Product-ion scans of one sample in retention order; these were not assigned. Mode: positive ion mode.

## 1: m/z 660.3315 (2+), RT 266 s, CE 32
m/z,Rel. Int.
660.331,1.000
596.303,0.077
651.817,0.067
637.819,0.031
596.797,0.030
638.318,0.030
806.363,0.027
543.776,0.026
651.318,0.024
652.310,0.020
806.864,0.020
129.103,0.016
645.313,0.014
110.071,0.014

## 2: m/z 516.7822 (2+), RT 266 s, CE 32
m/z,Rel. Int.
516.782,1.000
129.102,0.062
468.259,0.046
494.895,0.037
116.070,0.037
84.081,0.033
110.072,0.032
508.270,0.030
495.237,0.023
402.710,0.022
72.081,0.021
1010.578,0.020
84.045,0.018
468.757,0.014

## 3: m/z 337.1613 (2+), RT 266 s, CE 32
m/z,Rel. Int.
129.102,1.000
84.081,0.780
442.278,0.396
386.226,0.292
116.071,0.263
197.104,0.210
70.065,0.171
84.045,0.117
214.129,0.097
331.526,0.083
386.730,0.081
331.857,0.069
443.278,0.067
86.096,0.065

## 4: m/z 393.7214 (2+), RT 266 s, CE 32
m/z,Rel. Int.
72.081,1.000
129.102,0.543
86.096,0.429
105.066,0.380
110.071,0.358
216.098,0.334
60.045,0.304
84.081,0.281
84.044,0.189
181.061,0.123
240.135,0.101
102.055,0.094
371.217,0.091
199.071,0.089

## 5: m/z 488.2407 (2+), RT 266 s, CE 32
m/z,Rel. Int.
72.081,1.000
147.076,0.933
130.050,0.656
234.109,0.463
84.044,0.462
129.102,0.408
84.081,0.277
101.071,0.271
110.071,0.268
226.119,0.266
704.352,0.174
576.306,0.171
488.234,0.170
244.130,0.168

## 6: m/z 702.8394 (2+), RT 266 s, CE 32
m/z,Rel. Int.
702.841,1.000
129.102,0.188
552.294,0.168
609.808,0.118
576.310,0.102
159.076,0.095
691.337,0.091
141.066,0.087
101.071,0.076
477.242,0.072
819.433,0.065
240.134,0.060
187.071,0.060
355.164,0.058

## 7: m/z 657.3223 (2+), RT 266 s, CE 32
m/z,Rel. Int.
657.323,1.000
635.314,0.089
648.816,0.077
110.071,0.075
634.818,0.071
129.102,0.064
105.066,0.054
540.769,0.047
593.292,0.041
648.317,0.036
216.097,0.027
541.270,0.025
635.808,0.024
310.140,0.023

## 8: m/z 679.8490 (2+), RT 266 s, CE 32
m/z,Rel. Int.
652.833,1.000
653.335,0.517
679.848,0.204
661.839,0.149
613.830,0.129
129.103,0.110
662.342,0.075
670.843,0.067
332.145,0.062
643.826,0.060
644.328,0.052
625.827,0.051
614.321,0.046
318.145,0.045

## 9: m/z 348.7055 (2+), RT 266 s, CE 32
m/z,Rel. Int.
86.096,1.000
110.071,0.704
72.081,0.332
129.102,0.299
583.319,0.211
84.080,0.194
331.128,0.187
348.706,0.178
188.074,0.119
84.044,0.118
284.174,0.109
241.093,0.107
70.065,0.107
156.077,0.106

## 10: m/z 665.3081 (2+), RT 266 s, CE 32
m/z,Rel. Int.
665.316,1.000
110.072,0.217
129.102,0.212
656.307,0.160
643.292,0.102
840.874,0.101
656.812,0.083
105.066,0.072
613.797,0.071
841.374,0.071
643.799,0.068
216.098,0.065
355.164,0.063
577.276,0.062

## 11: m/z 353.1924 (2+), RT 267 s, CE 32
m/z,Rel. Int.
60.045,1.000
450.731,0.715
129.102,0.323
451.232,0.306
320.501,0.241
394.188,0.213
287.179,0.206
436.729,0.205
84.044,0.193
105.066,0.165
86.096,0.160
70.065,0.154
102.056,0.149
84.081,0.142

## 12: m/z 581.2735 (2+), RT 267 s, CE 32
m/z,Rel. Int.
110.072,1.000
147.076,0.894
234.108,0.750
581.271,0.587
84.044,0.566
130.050,0.499
159.077,0.486
141.066,0.415
136.076,0.397
187.072,0.396
129.102,0.385
84.081,0.338
928.431,0.243
217.081,0.234

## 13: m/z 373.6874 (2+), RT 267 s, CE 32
m/z,Rel. Int.
72.081,1.000
532.273,0.254
187.108,0.208
647.300,0.202
215.103,0.127
169.097,0.089
55.055,0.083
239.150,0.059
533.277,0.049
433.207,0.046
648.299,0.046
416.178,0.044
373.689,0.044
70.065,0.043

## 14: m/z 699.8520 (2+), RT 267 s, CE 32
m/z,Rel. Int.
699.853,1.000
186.124,0.220
110.071,0.120
214.118,0.081
691.342,0.062
690.849,0.056
486.257,0.052
129.102,0.050
169.097,0.048
141.103,0.047
321.177,0.044
234.143,0.037
147.113,0.034
127.087,0.034

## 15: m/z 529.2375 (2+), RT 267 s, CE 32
m/z,Rel. Int.
480.250,1.000
480.751,0.392
465.244,0.249
529.240,0.121
423.707,0.106
506.754,0.102
408.703,0.100
471.244,0.092
465.745,0.081
507.257,0.067
110.072,0.065
471.744,0.052
102.055,0.042
222.656,0.041

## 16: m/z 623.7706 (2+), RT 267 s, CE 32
m/z,Rel. Int.
601.777,1.000
110.071,0.882
602.274,0.563
131.082,0.441
242.114,0.357
129.102,0.145
164.118,0.133
961.446,0.122
214.118,0.121
276.155,0.102
136.074,0.093
237.126,0.093
101.071,0.086
181.062,0.083

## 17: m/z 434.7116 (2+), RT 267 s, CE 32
m/z,Rel. Int.
412.715,1.000
110.072,0.402
413.216,0.313
136.087,0.292
147.077,0.249
130.050,0.248
129.102,0.247
221.104,0.194
84.044,0.192
84.081,0.159
164.082,0.151
95.060,0.109
434.707,0.107
102.055,0.097

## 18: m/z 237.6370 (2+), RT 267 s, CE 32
m/z,Rel. Int.
223.064,1.000
86.096,0.415
88.039,0.314
288.203,0.272
207.071,0.230
146.060,0.229
224.063,0.203
308.135,0.192
359.240,0.177
283.152,0.173
73.047,0.143
192.102,0.138
246.155,0.138
159.077,0.126

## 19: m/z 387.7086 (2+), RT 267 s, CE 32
m/z,Rel. Int.
387.709,1.000
331.166,0.252
378.704,0.242
84.045,0.200
322.163,0.122
70.065,0.117
86.097,0.106
379.200,0.100
370.208,0.097
240.097,0.097
102.055,0.093
115.087,0.072
90.055,0.069
129.066,0.066

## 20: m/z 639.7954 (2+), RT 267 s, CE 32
m/z,Rel. Int.
129.102,1.000
216.098,0.518
355.161,0.415
105.066,0.410
193.082,0.388
110.072,0.274
101.071,0.248
234.109,0.217
106.050,0.194
147.077,0.190
199.071,0.184
181.061,0.173
853.410,0.159
186.124,0.152

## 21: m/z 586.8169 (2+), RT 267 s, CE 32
m/z,Rel. Int.
559.801,1.000
577.811,0.899
517.792,0.823
129.102,0.821
110.072,0.738
544.797,0.615
550.794,0.502
578.309,0.499
586.808,0.425
560.302,0.412
518.291,0.385
84.081,0.351
545.298,0.351
538.794,0.281

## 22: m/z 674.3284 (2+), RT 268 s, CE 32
m/z,Rel. Int.
674.334,1.000
665.323,0.248
665.828,0.132
129.102,0.108
552.294,0.107
355.160,0.101
691.346,0.089
576.310,0.080
819.441,0.076
101.071,0.053
477.241,0.053
552.794,0.051
947.492,0.049
609.810,0.049

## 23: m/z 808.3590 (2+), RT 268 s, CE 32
m/z,Rel. Int.
786.368,1.000
786.864,0.771
787.355,0.273
764.357,0.255
764.848,0.162
129.102,0.102
195.087,0.093
213.161,0.091
169.133,0.089
1194.511,0.076
739.949,0.072
765.329,0.064
334.190,0.060
777.851,0.058

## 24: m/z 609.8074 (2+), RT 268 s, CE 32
m/z,Rel. Int.
609.809,1.000
129.102,0.133
110.072,0.106
691.338,0.104
601.300,0.090
101.071,0.085
819.438,0.077
576.310,0.077
552.294,0.077
477.243,0.057
240.134,0.042
239.152,0.042
226.119,0.038
355.165,0.037

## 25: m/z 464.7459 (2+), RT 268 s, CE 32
m/z,Rel. Int.
84.044,1.000
129.102,0.627
155.081,0.445
110.074,0.395
70.066,0.371
101.071,0.344
319.128,0.329
84.081,0.317
127.087,0.313
148.061,0.283
582.335,0.279
72.081,0.273
457.900,0.242
283.140,0.236

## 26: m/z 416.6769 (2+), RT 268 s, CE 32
m/z,Rel. Int.
86.096,1.000
110.071,0.859
84.044,0.779
74.060,0.642
553.774,0.274
225.097,0.227
610.319,0.183
201.123,0.170
554.277,0.165
101.071,0.154
147.077,0.134
130.051,0.130
510.259,0.124
129.102,0.124

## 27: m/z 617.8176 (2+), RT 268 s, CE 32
m/z,Rel. Int.
147.077,1.000
130.050,0.609
617.817,0.224
129.102,0.208
362.166,0.175
218.114,0.151
86.096,0.125
1088.563,0.111
101.071,0.105
873.485,0.064
275.134,0.062
145.061,0.055
586.318,0.055
216.138,0.053

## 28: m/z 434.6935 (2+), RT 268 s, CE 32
m/z,Rel. Int.
412.704,1.000
110.072,0.701
156.077,0.321
413.205,0.277
136.087,0.110
84.044,0.105
227.139,0.104
412.221,0.101
98.097,0.099
130.050,0.088
147.077,0.088
129.103,0.084
669.317,0.080
335.168,0.075

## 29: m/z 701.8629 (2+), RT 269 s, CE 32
m/z,Rel. Int.
701.865,1.000
110.071,0.571
964.497,0.270
439.231,0.080
965.488,0.079
411.236,0.060
416.259,0.040
551.279,0.030
796.392,0.028
482.758,0.027
867.448,0.026
209.103,0.026
235.118,0.023
693.357,0.023

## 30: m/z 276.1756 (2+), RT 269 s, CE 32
m/z,Rel. Int.
276.177,1.000
253.173,0.772
244.168,0.554
235.163,0.244
253.675,0.198
267.171,0.194
110.071,0.168
244.667,0.167
85.029,0.068
235.661,0.064
226.161,0.049
267.672,0.047
230.139,0.046
84.080,0.038

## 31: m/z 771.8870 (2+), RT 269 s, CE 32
m/z,Rel. Int.
771.883,1.000
110.071,0.229
698.362,0.107
225.171,0.094
129.102,0.072
1130.564,0.062
276.155,0.044
698.853,0.043
910.480,0.033
762.886,0.033
242.198,0.030
167.093,0.029
157.109,0.027
763.370,0.026

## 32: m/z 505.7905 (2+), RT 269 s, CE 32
m/z,Rel. Int.
505.791,1.000
129.102,0.296
84.081,0.127
442.277,0.073
116.071,0.071
434.262,0.048
240.136,0.039
771.455,0.035
386.227,0.035
222.123,0.034
448.260,0.030
70.066,0.029
570.377,0.026
214.126,0.024

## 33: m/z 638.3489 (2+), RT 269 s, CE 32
m/z,Rel. Int.
638.346,1.000
129.103,0.310
110.072,0.177
216.098,0.144
105.066,0.119
234.109,0.079
186.124,0.072
147.077,0.064
490.262,0.058
130.049,0.054
181.061,0.043
199.072,0.041
629.340,0.038
629.833,0.037

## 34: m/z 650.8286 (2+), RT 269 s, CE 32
m/z,Rel. Int.
650.829,1.000
434.188,0.319
867.469,0.226
129.102,0.220
185.092,0.082
868.473,0.077
641.823,0.073
157.097,0.069
240.134,0.068
598.308,0.066
642.323,0.059
232.093,0.055
193.082,0.055
145.061,0.053

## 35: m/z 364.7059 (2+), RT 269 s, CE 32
m/z,Rel. Int.
364.706,1.000
308.164,0.391
287.179,0.117
308.666,0.091
128.070,0.083
222.657,0.082
86.096,0.081
230.636,0.080
70.065,0.073
110.059,0.062
166.114,0.060
343.186,0.060
84.045,0.059
112.087,0.054

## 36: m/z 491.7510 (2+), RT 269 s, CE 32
m/z,Rel. Int.
491.752,1.000
72.081,0.736
171.149,0.390
156.077,0.306
110.071,0.275
784.361,0.197
335.168,0.144
669.329,0.107
199.144,0.099
442.216,0.099
187.109,0.067
647.299,0.065
785.364,0.060
532.273,0.059

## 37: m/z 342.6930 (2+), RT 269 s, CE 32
m/z,Rel. Int.
342.693,1.000
286.151,0.438
84.044,0.191
313.169,0.099
86.096,0.095
286.652,0.095
70.065,0.081
222.656,0.063
112.087,0.059
166.114,0.045
115.087,0.033
313.671,0.033
175.118,0.032
256.628,0.032

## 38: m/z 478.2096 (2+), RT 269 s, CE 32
m/z,Rel. Int.
110.072,1.000
456.215,0.912
456.715,0.346
447.211,0.233
403.694,0.160
669.320,0.160
227.139,0.155
389.696,0.152
98.097,0.106
412.699,0.090
447.710,0.086
641.332,0.084
84.045,0.062
378.686,0.056

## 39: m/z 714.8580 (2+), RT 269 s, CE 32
m/z,Rel. Int.
714.861,1.000
562.247,0.234
147.077,0.219
867.469,0.166
130.050,0.140
234.109,0.135
129.102,0.135
569.306,0.049
706.345,0.047
217.083,0.047
240.135,0.045
754.388,0.044
868.470,0.042
705.852,0.040

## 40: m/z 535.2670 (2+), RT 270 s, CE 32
m/z,Rel. Int.
535.267,1.000
110.071,0.497
171.149,0.254
526.263,0.133
871.396,0.121
468.750,0.101
378.684,0.097
482.743,0.092
526.764,0.079
827.415,0.076
756.369,0.071
199.146,0.064
187.109,0.056
486.262,0.053

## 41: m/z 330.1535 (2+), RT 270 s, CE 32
m/z,Rel. Int.
84.044,1.000
130.050,0.509
147.077,0.327
298.140,0.216
197.128,0.196
241.083,0.193
101.071,0.184
102.055,0.183
86.096,0.147
213.124,0.147
241.122,0.146
169.133,0.117
304.122,0.114
254.150,0.105

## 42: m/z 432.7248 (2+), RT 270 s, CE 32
m/z,Rel. Int.
387.709,1.000
388.213,0.348
372.703,0.226
432.725,0.203
378.703,0.190
314.184,0.174
351.699,0.168
287.179,0.137
331.166,0.124
343.184,0.120
70.065,0.108
86.096,0.102
316.163,0.088
414.712,0.085

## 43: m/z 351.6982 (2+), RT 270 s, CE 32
m/z,Rel. Int.
351.698,1.000
110.071,0.750
84.045,0.516
295.156,0.476
74.060,0.300
86.096,0.262
70.065,0.226
173.127,0.171
102.055,0.164
147.077,0.153
482.747,0.139
367.855,0.131
313.169,0.130
130.049,0.117

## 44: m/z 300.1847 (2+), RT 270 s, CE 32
m/z,Rel. Int.
86.097,1.000
282.057,0.339
202.050,0.333
243.643,0.326
302.062,0.310
220.061,0.174
284.039,0.139
84.044,0.123
174.055,0.112
156.075,0.111
70.065,0.110
254.152,0.110
155.070,0.094
222.658,0.090

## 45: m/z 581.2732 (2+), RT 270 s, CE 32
m/z,Rel. Int.
110.072,1.000
558.761,0.797
147.077,0.717
234.108,0.530
84.045,0.442
130.050,0.429
550.249,0.419
559.267,0.414
581.276,0.397
159.076,0.363
129.102,0.304
141.066,0.304
568.251,0.287
84.081,0.282

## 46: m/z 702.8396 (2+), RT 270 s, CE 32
m/z,Rel. Int.
702.838,1.000
110.071,0.209
129.103,0.127
552.295,0.115
659.282,0.099
629.264,0.090
609.807,0.067
576.307,0.054
691.329,0.045
159.076,0.044
552.797,0.042
693.817,0.041
965.487,0.040
964.504,0.039

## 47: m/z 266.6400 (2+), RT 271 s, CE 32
m/z,Rel. Int.
86.096,1.000
101.071,0.626
84.045,0.588
235.124,0.281
120.081,0.203
226.611,0.189
132.102,0.187
145.061,0.180
240.098,0.172
69.070,0.159
197.130,0.147
127.050,0.144
129.067,0.134
117.066,0.132

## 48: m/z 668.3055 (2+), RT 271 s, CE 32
m/z,Rel. Int.
193.082,1.000
668.307,0.996
159.077,0.824
141.066,0.672
216.098,0.671
129.102,0.606
187.072,0.588
101.071,0.584
106.050,0.454
175.072,0.382
928.439,0.370
355.162,0.354
102.055,0.344
303.130,0.341

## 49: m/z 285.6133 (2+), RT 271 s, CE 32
m/z,Rel. Int.
285.613,1.000
86.096,0.697
276.608,0.223
248.097,0.198
206.069,0.168
427.126,0.149
383.133,0.132
220.067,0.121
84.044,0.113
229.072,0.106
312.096,0.104
206.562,0.103
277.106,0.096
197.063,0.091

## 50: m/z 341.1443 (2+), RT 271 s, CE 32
m/z,Rel. Int.
86.097,1.000
156.102,0.648
441.170,0.516
84.045,0.511
524.212,0.416
498.187,0.336
319.150,0.311
130.050,0.305
318.142,0.220
112.112,0.220
213.123,0.220
147.076,0.217
396.149,0.214
197.129,0.192

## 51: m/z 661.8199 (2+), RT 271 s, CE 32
m/z,Rel. Int.
661.820,1.000
129.102,0.138
754.335,0.071
456.172,0.057
652.819,0.034
861.462,0.027
240.134,0.026
569.283,0.022
653.317,0.022
222.124,0.020
110.071,0.019
889.465,0.017
1083.504,0.017
434.193,0.016

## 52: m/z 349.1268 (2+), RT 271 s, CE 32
m/z,Rel. Int.
304.622,1.000
327.132,0.874
240.099,0.630
225.094,0.445
318.617,0.308
305.122,0.265
84.081,0.241
110.071,0.234
86.096,0.222
84.044,0.186
254.098,0.172
240.598,0.171
229.097,0.155
129.101,0.152

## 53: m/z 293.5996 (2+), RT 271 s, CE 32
m/z,Rel. Int.
86.096,1.000
214.055,0.727
84.044,0.605
297.028,0.526
132.102,0.411
101.071,0.382
228.052,0.352
293.600,0.234
269.033,0.209
214.557,0.175
285.087,0.159
190.534,0.154
281.035,0.141
425.089,0.127

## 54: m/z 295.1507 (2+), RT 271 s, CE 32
m/z,Rel. Int.
86.096,1.000
84.044,0.835
132.102,0.340
115.050,0.279
87.055,0.205
101.071,0.197
255.121,0.194
246.116,0.191
197.129,0.187
201.098,0.145
312.130,0.135
129.066,0.130
198.088,0.130
60.045,0.122

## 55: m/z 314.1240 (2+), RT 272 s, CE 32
m/z,Rel. Int.
314.124,1.000
257.582,0.807
86.097,0.600
235.072,0.431
234.580,0.213
170.550,0.198
249.070,0.184
248.577,0.141
258.084,0.119
226.068,0.093
484.144,0.085
369.119,0.083
235.574,0.075
338.077,0.075

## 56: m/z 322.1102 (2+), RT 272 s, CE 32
m/z,Rel. Int.
256.563,1.000
242.565,0.871
86.096,0.829
354.049,0.528
84.044,0.487
322.110,0.478
101.071,0.454
214.055,0.334
313.600,0.201
257.064,0.197
132.102,0.181
243.065,0.170
169.531,0.164
366.050,0.141

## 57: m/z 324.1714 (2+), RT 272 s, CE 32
m/z,Rel. Int.
74.060,1.000
417.246,0.930
84.044,0.658
203.103,0.580
546.289,0.465
304.161,0.400
231.098,0.282
56.050,0.251
324.176,0.236
140.070,0.205
185.092,0.195
86.096,0.195
168.066,0.188
102.055,0.182

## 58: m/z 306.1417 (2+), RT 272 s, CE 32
m/z,Rel. Int.
86.097,1.000
115.050,0.593
87.055,0.571
480.188,0.383
226.591,0.362
497.234,0.337
132.102,0.285
384.149,0.225
84.044,0.203
452.181,0.174
297.625,0.169
297.131,0.162
240.589,0.159
101.072,0.158

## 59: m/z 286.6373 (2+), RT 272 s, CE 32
m/z,Rel. Int.
84.044,1.000
86.096,0.911
246.116,0.315
197.129,0.280
115.050,0.266
255.121,0.233
87.055,0.222
132.102,0.179
283.104,0.161
129.066,0.160
313.115,0.154
69.070,0.151
201.098,0.126
312.130,0.124

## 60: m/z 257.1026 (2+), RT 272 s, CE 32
m/z,Rel. Int.
242.097,1.000
86.096,0.715
257.102,0.478
162.553,0.401
213.587,0.274
84.044,0.262
177.558,0.194
233.584,0.187
242.603,0.174
235.072,0.173
176.550,0.160
255.078,0.159
101.071,0.138
60.045,0.130

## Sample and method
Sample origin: Homo sapiens
MS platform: Thermo Q Exactive HF-X Orbitrap
Study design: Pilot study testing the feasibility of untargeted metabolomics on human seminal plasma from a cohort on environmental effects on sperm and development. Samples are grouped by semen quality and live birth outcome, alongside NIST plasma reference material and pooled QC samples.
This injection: clinical group: low semen quality; material: seminal plasma; birth outcome: Not-live birth; seminal quality: LSQ
Study: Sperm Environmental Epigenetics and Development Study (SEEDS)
